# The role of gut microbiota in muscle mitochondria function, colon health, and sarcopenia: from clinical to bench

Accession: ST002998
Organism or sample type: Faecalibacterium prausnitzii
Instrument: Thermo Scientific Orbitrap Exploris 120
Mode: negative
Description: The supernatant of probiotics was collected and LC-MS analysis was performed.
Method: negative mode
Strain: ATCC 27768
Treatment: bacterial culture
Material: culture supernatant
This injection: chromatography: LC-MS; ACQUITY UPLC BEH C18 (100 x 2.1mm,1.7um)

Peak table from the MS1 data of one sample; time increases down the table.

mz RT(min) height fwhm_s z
454.9 3.12 8.6e5 3 -
310.9 3.12 8.0e5 4 -
463.0 3.12 7.4e5 3 -
940.8 3.12 7.2e5 3 -
589.2 3.12 7.1e5 5 -
659.0 3.12 7.0e5 3 -
784.8 3.12 6.9e5 4 -
140.0 3.12 6.1e5 5 -
588.8 3.12 5.7e5 3 -
688.8 3.12 5.3e5 4 -
630.3 3.12 5.0e5 3 -
942.8 3.12 5.0e5 3 -
464.0 3.12 4.3e5 3 1
71.9 3.12 4.0e5 3 -
874.4 3.12 3.9e5 3 -
882.8 3.12 3.6e5 5 -
786.8 3.12 3.4e5 5 -
846.8 3.12 3.4e5 3 -
269.1 3.12 3.3e5 4 -
884.8 3.12 3.0e5 4 -
710.3 3.12 3.0e5 3 -
687.1 3.12 3.0e5 4 -
758.9 3.12 2.8e5 5 -
481.1 3.12 2.7e5 5 -
433.9 3.12 2.7e5 3 -
510.2 3.12 2.6e5 15 -
686.3 3.12 2.5e5 4 -
980.7 3.12 2.4e5 4 -
338.9 3.12 2.3e5 4 -
982.7 3.12 2.2e5 4 -
246.0 3.12 2.1e5 5 -
435.0 3.12 2.0e5 4 -
1040.8 3.12 1.9e5 3 -
785.1 3.12 1.9e5 3 -
436.9 3.12 1.8e5 3 -
934.4 3.12 1.8e5 3 -
325.1 3.12 1.7e5 4 -
313.0 3.12 1.7e5 5 -
586.3 3.12 1.7e5 3 -
195.0 3.12 1.7e5 3 -
